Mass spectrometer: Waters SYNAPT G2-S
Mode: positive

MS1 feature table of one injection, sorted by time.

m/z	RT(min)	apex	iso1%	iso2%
785.5093	11.48	1.9e3	-	-
751.9814	11.48	1.9e3	-	-
700.0370	11.48	1.7e3	-	-
713.7868	11.48	1.6e3	-	-
801.5042	11.48	1.5e3	-	-
730.9647	11.48	1.3e3	-	-
723.1284	11.57	1.6e3	-	-
738.6655	11.57	1.5e3	-	-
768.4792	11.68	2.0e3	-	-
750.4633	11.68	1.9e3	-	-
788.5024	11.68	1.7e3	-	-
836.5306	11.68	1.5e3	-	-
756.9839	11.68	1.4e3	-	-
748.1322	11.68	1.4e3	-	-
730.7979	11.68	1.3e3	-	-
716.4418	11.76	1.9e3	-	-
813.5206	11.76	1.8e3	-	-
809.5208	11.82	2.1e3	-	-
711.3116	11.82	2.0e3	-	-
767.0819	11.82	1.9e3	-	-
706.4521	11.82	1.7e3	-	-
758.2768	11.82	1.3e3	-	-
715.3377	11.82	1.2e3	-	-
781.5070	11.90	1.9e3	-	-
812.5201	11.90	1.7e3	-	-
831.5408	11.90	1.7e3	-	-
725.4550	11.96	2.0e3	-	-
732.4721	11.96	1.8e3	-	-
781.4843	11.96	1.7e3	-	-
730.4744	11.96	1.7e3	-	-
715.4467	12.04	2.1e3	-	-
750.4749	12.04	2.0e3	-	-
751.4816	12.04	1.9e3	-	-
707.4446	12.04	1.8e3	-	-
693.4452	12.04	1.7e3	-	-
772.4993	12.04	1.4e3	-	-
776.5100	12.04	1.4e3	-	-
727.4769	12.04	1.4e3	-	-
720.4431	12.04	1.3e3	-	-
837.5268	12.04	1.2e3	-	-
816.5150	12.04	1.2e3	-	-
690.4517	12.10	1.5e3	-	-
754.4671	12.10	1.3e3	-	-
759.4764	12.16	2.2e3	-	-
714.4631	12.16	1.8e3	-	-
784.4884	12.16	1.5e3	-	-
744.9717	12.24	1.6e3	-	-
751.4604	12.24	1.4e3	-	-
731.4674	12.30	1.8e3	-	-
844.5381	12.30	1.4e3	-	-
745.4634	12.30	1.4e3	-	-
714.4428	12.30	1.3e3	-	-
783.4907	12.30	1.3e3	-	-
791.5034	12.38	2.0e3	-	-
738.4575	12.38	1.8e3	-	-
710.4626	12.38	1.5e3	-	-
719.4394	12.38	1.4e3	-	-
766.4851	12.38	1.3e3	-	-
725.4765	12.44	1.1e3	-	-
727.9667	12.44	1.1e3	-	-
749.4840	12.52	1.9e3	-	-
739.4822	12.52	1.8e3	-	-
735.5752	12.52	1.7e3	-	-
707.4568	12.52	1.4e3	-	-
745.9156	12.52	1.3e3	-	-
730.9625	12.52	1.2e3	-	-
703.4399	12.58	2.1e3	-	-
719.4606	12.58	1.8e3	-	-
738.3542	12.58	1.7e3	-	-
762.4769	12.58	1.3e3	-	-
788.5059	12.58	1.3e3	81	-
777.5029	12.58	1.2e3	-	-
748.4738	12.64	1.5e3	-	-
718.4566	12.64	1.2e3	-	-
740.3409	12.64	1.2e3	-	-
179.0643	12.64	1.1e3	-	-
768.1351	12.64	9.9e2	-	-
822.5262	12.72	1.6e3	-	-
711.4582	12.72	1.5e3	-	-
820.5153	12.72	1.4e3	-	-
171.1494	12.72	1.3e3	-	-
817.5299	12.72	1.1e3	-	-
800.5148	12.78	1.7e3	-	-
844.5331	12.78	1.6e3	-	-
789.4918	12.78	1.6e3	-	-
788.0570	12.78	1.2e3	-	-
810.7635	12.78	1.1e3	-	-
755.2863	12.86	1.5e3	-	-
741.4844	12.86	1.2e3	-	-
721.8695	12.86	1.1e3	-	-
745.4825	12.92	1.6e3	-	-
802.5185	13.00	1.8e3	-	-
768.6003	13.00	1.4e3	-	-
831.5217	13.06	1.2e3	-	-
125.0830	13.20	2.1e3	-	-
724.4484	13.26	2.1e3	-	-
750.7073	13.34	1.7e3	-	-
848.5384	13.48	1.4e3	-	-
133.0638	13.54	1.7e3	-	-
156.8905	13.68	2.1e3	-	-
239.8889	13.68	9.5e2	-	-
291.8617	13.68	8.0e2	-	-
242.8814	13.68	7.4e2	-	-
193.9314	13.68	7.2e2	-	-
211.8944	13.68	6.3e2	-	-
242.8873	13.74	1.8e3	-	-
197.9169	13.74	1.4e3	-	-
229.8582	13.74	7.1e2	-	-
201.8646	13.74	5.7e2	-	-
331.8834	13.74	5.5e2	-	-
260.8875	13.74	4.9e2	-	-
282.2209	13.74	4.8e2	-	-
258.8863	13.82	2.0e3	-	-
173.0784	13.82	5.9e2	-	-
104.0096	13.82	2.4e2	-	-
135.9928	13.88	1.5e3	-	-
173.8699	13.88	5.3e2	-	-
149.9551	13.88	5.2e2	-	-
402.8082	13.88	4.7e2	-	-
171.4197	13.88	4.0e2	-	-
124.9566	13.96	1.2e3	-	-
303.8834	13.96	1.1e3	-	-
242.8916	13.96	8.2e2	-	-
219.8970	13.96	6.6e2	-	-
392.8148	13.96	5.8e2	-	-
145.9302	13.96	5.3e2	-	-
240.8911	13.96	4.4e2	-	-
232.8677	13.96	4.3e2	-	-
263.8610	13.96	3.5e2	-	-
128.9510	13.96	3.3e2	-	-
189.8650	13.96	3.0e2	-	-
265.8657	13.96	2.8e2	-	-
176.9331	13.96	2.7e2	-	-
287.9232	13.96	2.5e2	-	-
217.8603	14.02	1.6e3	-	-
191.9317	14.02	1.1e3	-	-
295.8363	14.02	8.3e2	-	-
240.3912	14.02	8.1e2	-	-
196.8863	14.02	7.6e2	-	-
192.9382	14.02	6.9e2	-	-
209.9477	14.02	6.7e2	-	-
453.7842	14.02	6.5e2	-	-
144.9836	14.02	5.8e2	-	-
408.7868	14.02	5.6e2	-	-
138.9612	14.02	5.4e2	-	-
210.4084	14.02	5.1e2	-	-
151.9456	14.02	4.6e2	-	-
260.8600	14.02	3.6e2	-	-
196.4109	14.02	3.2e2	-	-
313.8435	14.02	3.2e2	-	-
231.9603	14.02	2.5e2	-	-
239.9564	14.02	2.3e2	-	-
140.9965	14.02	2.2e2	-	-
234.8624	14.08	1.8e3	-	-
367.8264	14.08	9.9e2	20	-
173.9311	14.08	7.8e2	-	-
219.8999	14.08	7.8e2	-	-
136.4630	14.08	5.9e2	-	-
165.9218	14.08	5.4e2	-	-
287.9149	14.08	5.1e2	-	-
131.9678	14.08	4.8e2	-	-
278.3402	14.08	4.7e2	-	-
445.8036	14.08	4.0e2	-	-
336.8048	14.08	4.0e2	-	-
307.8600	14.15	2.0e3	-	-
411.7559	14.15	1.4e3	42	-
168.9175	14.15	6.3e2	-	-
280.8665	14.15	4.5e2	-	-
246.8658	14.15	4.0e2	-	-
227.3869	14.15	3.1e2	-	-
116.9292	14.15	3.0e2	-	-
118.9379	14.15	2.1e2	-	-
218.8672	14.21	1.2e3	-	-
172.8622	14.21	9.6e2	-	-
237.9336	14.21	7.8e2	-	-
309.8414	14.21	7.5e2	-	-
220.9257	14.21	4.0e2	-	-
233.8776	14.21	3.6e2	-	-
278.8337	14.21	2.9e2	-	-
307.9406	14.21	2.0e2	-	-
172.9224	14.29	3.2e2	-	-
182.9348	14.29	2.9e2	-	-
521.7040	14.29	2.1e2	-	-
183.9240	14.29	2.1e2	-	-
168.9255	14.35	7.7e2	-	-
219.9314	14.35	7.0e2	-	-
293.8398	14.35	3.8e2	-	-
291.8533	14.35	3.6e2	-	-
398.7715	14.35	3.2e2	-	-
297.8348	14.35	2.6e2	-	-
297.8733	14.43	3.5e2	-	-
199.1831	14.43	2.6e2	-	-
387.8129	14.43	1.4e2	-	-
379.7857	14.48	2.9e2	-	-
149.9620	14.48	2.1e2	-	-
357.8433	14.54	5.0e2	-	-
228.8868	14.54	4.7e2	-	-
292.8563	14.54	2.6e2	-	-
419.7885	14.62	2.9e2	-	-
220.9315	14.62	1.3e2	-	-
